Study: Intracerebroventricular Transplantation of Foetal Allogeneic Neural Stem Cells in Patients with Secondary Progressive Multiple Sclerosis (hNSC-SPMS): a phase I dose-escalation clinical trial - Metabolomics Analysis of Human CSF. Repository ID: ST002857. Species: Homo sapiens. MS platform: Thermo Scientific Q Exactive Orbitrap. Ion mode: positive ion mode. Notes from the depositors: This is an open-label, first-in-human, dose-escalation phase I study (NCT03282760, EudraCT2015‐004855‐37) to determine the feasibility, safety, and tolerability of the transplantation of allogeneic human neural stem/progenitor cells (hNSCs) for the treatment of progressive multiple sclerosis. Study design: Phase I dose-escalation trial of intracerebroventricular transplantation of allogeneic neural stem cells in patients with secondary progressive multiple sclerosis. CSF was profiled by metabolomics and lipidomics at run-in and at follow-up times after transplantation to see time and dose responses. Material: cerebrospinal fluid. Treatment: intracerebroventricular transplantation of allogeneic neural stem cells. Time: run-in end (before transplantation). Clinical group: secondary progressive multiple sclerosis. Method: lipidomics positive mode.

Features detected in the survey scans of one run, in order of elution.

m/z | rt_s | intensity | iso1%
694.9842 | 22 | 2.5e5 | -
386.8294 | 22 | 2.4e5 | -
805.0421 | 22 | 2.3e5 | -
554.9998 | 22 | 2.2e5 | -
530.8730 | 22 | 2.2e5 | -
948.9828 | 22 | 2.2e5 | -
184.9773 | 22 | 2.1e5 | -
254.9828 | 22 | 2.1e5 | -
530.8987 | 22 | 2.0e5 | -
698.9947 | 22 | 1.8e5 | -
366.8662 | 22 | 1.8e5 | -
612.9009 | 22 | 1.5e5 | -
887.0450 | 22 | 1.4e5 | -
726.9356 | 23 | 2.5e5 | -
222.1464 | 23 | 2.5e5 | -
500.9919 | 23 | 2.4e5 | -
582.9950 | 23 | 2.4e5 | -
472.9398 | 23 | 2.3e5 | -
418.9887 | 23 | 2.1e5 | -
286.8600 | 23 | 2.0e5 | -
395.0278 | 23 | 1.9e5 | -
331.2087 | 23 | 1.9e5 | -
322.9702 | 23 | 1.6e5 | -
636.9452 | 23 | 1.4e5 | -
441.2245 | 24 | 1.9e5 | -
341.0336 | 24 | 1.9e5 | -
399.1775 | 24 | 1.7e5 | -
236.1618 | 24 | 1.6e5 | -
423.2136 | 24 | 1.5e5 | -
287.0170 | 24 | 1.1e5 | -
575.1051 | 26 | 2.5e5 | 57
264.1933 | 26 | 1.6e5 | -
415.0520 | 26 | 1.3e5 | -
286.9964 | 26 | 1.2e5 | -
352.9681 | 26 | 1.2e5 | -
397.1409 | 26 | 1.0e5 | -
334.2349 | 26 | 9.3e4 | -
379.1303 | 26 | 6.6e4 | -
457.1985 | 26 | 4.8e4 | -
501.0862 | 27 | 2.4e5 | 43
200.0738 | 27 | 8.0e4 | -
204.9933 | 27 | 6.6e4 | -
193.1586 | 28 | 5.4e4 | -
680.9792 | 28 | 4.9e4 | -
434.9716 | 28 | 4.6e4 | -
614.9537 | 28 | 3.5e4 | -
228.9834 | 28 | 3.4e4 | -
451.0021 | 28 | 3.3e4 | -
178.1054 | 28 | 3.2e4 | -
739.0214 | 29 | 1.1e5 | 35
598.9772 | 29 | 8.5e4 | -
163.0752 | 29 | 7.9e4 | -
180.9783 | 29 | 7.3e4 | -
446.2533 | 29 | 7.1e4 | -
821.0238 | 29 | 6.8e4 | -
507.0941 | 29 | 4.7e4 | -
844.9852 | 29 | 4.7e4 | -
903.0267 | 29 | 3.7e4 | -
175.1480 | 29 | 3.3e4 | -
288.0300 | 29 | 3.0e4 | -
490.2799 | 29 | 2.6e4 | -
508.9902 | 31 | 2.2e5 | 15
657.0186 | 31 | 1.6e5 | 29
590.9928 | 31 | 1.2e5 | 27
672.9955 | 31 | 8.3e4 | -
211.1691 | 31 | 5.6e4 | -
754.9979 | 31 | 5.4e4 | -
321.0854 | 31 | 4.1e4 | -
353.0696 | 32 | 9.1e4 | -
762.9824 | 32 | 4.8e4 | -
632.9765 | 32 | 3.0e4 | -
206.0274 | 33 | 9.8e4 | -
262.1776 | 33 | 3.9e4 | -
192.1382 | 33 | 3.7e4 | -
431.0859 | 33 | 2.5e4 | -
241.1408 | 35 | 7.7e4 | -
222.0051 | 35 | 7.0e4 | -
154.1200 | 35 | 2.1e4 | -
535.0017 | 36 | 4.9e4 | -
277.1763 | 36 | 3.0e4 | -
239.1489 | 36 | 1.9e4 | -
288.9919 | 37 | 1.3e5 | 13
452.9981 | 37 | 7.6e4 | -
225.1484 | 37 | 4.6e4 | -
426.9870 | 39 | 1.8e5 | -
415.1515 | 39 | 5.2e4 | -
505.1985 | 39 | 4.7e4 | -
391.0910 | 39 | 3.8e4 | -
416.1276 | 39 | 2.9e4 | -
442.2279 | 39 | 2.5e4 | -
487.2797 | 39 | 2.5e4 | -
411.2721 | 39 | 2.2e4 | -
635.0235 | 39 | 2.2e4 | -
183.0115 | 40 | 6.0e4 | -
348.9899 | 40 | 4.7e4 | -
206.9889 | 40 | 2.0e4 | -
265.0530 | 41 | 2.3e5 | -
345.0466 | 41 | 9.4e4 | -
331.1879 | 41 | 7.5e4 | -
339.0426 | 41 | 7.0e4 | -
279.0298 | 41 | 6.9e4 | -
286.0371 | 41 | 5.2e4 | -
367.0285 | 41 | 5.1e4 | -
360.9582 | 41 | 4.6e4 | -
327.0079 | 41 | 4.1e4 | -
385.1191 | 41 | 4.0e4 | -
301.0117 | 41 | 3.9e4 | -
361.0241 | 41 | 3.6e4 | -
310.2357 | 41 | 2.8e4 | -
363.9549 | 42 | 5.4e4 | -
370.9953 | 42 | 5.0e4 | -
553.0212 | 42 | 3.3e4 | -
392.2872 | 42 | 3.1e4 | -
369.2621 | 42 | 2.7e4 | -
595.0097 | 42 | 2.5e4 | -
146.1175 | 42 | 2.1e4 | -
209.1534 | 44 | 4.7e4 | -
221.1173 | 44 | 3.7e4 | -
294.2425 | 44 | 2.6e4 | -
333.1185 | 45 | 2.3e5 | -
249.0574 | 45 | 2.3e5 | -
229.0189 | 45 | 2.0e5 | -
397.0832 | 45 | 1.9e5 | 34
250.0555 | 45 | 1.9e5 | -
266.0691 | 45 | 1.9e5 | -
284.1208 | 45 | 1.9e5 | -
285.1172 | 45 | 1.7e5 | -
331.1055 | 45 | 1.6e5 | -
209.0114 | 45 | 1.6e5 | -
230.9806 | 45 | 1.5e5 | -
334.1158 | 45 | 1.5e5 | -
251.0367 | 45 | 1.5e5 | -
137.7187 | 45 | 1.5e5 | -
338.1082 | 45 | 1.5e5 | -
329.1263 | 45 | 1.4e5 | -
230.9982 | 45 | 1.2e5 | -
210.9906 | 45 | 1.1e5 | -
265.0896 | 45 | 1.1e5 | -
302.0570 | 45 | 1.0e5 | -
253.0160 | 45 | 9.9e4 | -
266.0867 | 45 | 9.1e4 | -
253.9964 | 45 | 8.9e4 | -
286.0991 | 45 | 8.4e4 | -
359.1187 | 45 | 8.4e4 | -
268.9787 | 45 | 7.2e4 | -
192.9795 | 45 | 6.8e4 | -
287.0968 | 45 | 6.5e4 | -
419.0649 | 45 | 6.3e4 | -
254.0140 | 45 | 6.0e4 | -
288.0783 | 45 | 5.9e4 | -
441.0469 | 45 | 5.6e4 | -
191.0001 | 45 | 5.6e4 | -
270.0680 | 45 | 5.2e4 | -
271.0653 | 45 | 4.8e4 | -
179.8766 | 45 | 4.7e4 | -
209.0286 | 45 | 4.7e4 | -
268.0887 | 45 | 4.4e4 | -
489.0703 | 45 | 4.1e4 | -
367.2453 | 45 | 3.8e4 | -
251.2003 | 45 | 3.6e4 | -
165.0008 | 45 | 3.4e4 | -
303.0551 | 45 | 3.3e4 | -
208.0398 | 45 | 2.9e4 | -
136.9403 | 45 | 2.9e4 | -
762.1787 | 45 | 2.7e4 | -
182.0662 | 45 | 1.6e4 | -
230.0005 | 46 | 1.7e5 | -
252.0347 | 46 | 1.1e5 | -
284.0293 | 46 | 4.9e4 | -
289.0760 | 46 | 4.7e4 | -
171.1128 | 46 | 2.2e4 | -
220.9711 | 46 | 2.2e4 | -
384.9765 | 46 | 2.1e4 | -
365.1364 | 47 | 3.4e4 | -
153.1022 | 47 | 2.3e4 | -
397.2009 | 49 | 2.3e5 | 25
295.1174 | 49 | 1.8e5 | -
446.2533 | 49 | 1.7e5 | 27
519.1967 | 49 | 1.4e5 | 32
135.0803 | 49 | 1.1e5 | -
488.3001 | 49 | 9.6e4 | 40
516.3322 | 49 | 8.4e4 | -
455.2532 | 49 | 7.5e4 | -
529.2910 | 49 | 7.0e4 | -
206.0774 | 49 | 6.8e4 | -
490.2801 | 49 | 5.8e4 | -
504.2960 | 49 | 5.8e4 | -
199.0390 | 49 | 4.4e4 | -
558.1711 | 49 | 4.1e4 | -
288.2529 | 49 | 3.6e4 | -
515.2748 | 49 | 3.5e4 | -
304.0081 | 49 | 3.4e4 | -
133.0649 | 49 | 3.0e4 | -
593.1573 | 49 | 2.8e4 | -
568.9992 | 49 | 2.5e4 | -
569.1925 | 49 | 2.5e4 | -
206.1751 | 49 | 2.3e4 | -
362.9569 | 50 | 3.1e4 | -
191.0854 | 50 | 2.5e4 | -
611.1662 | 50 | 2.4e4 | -
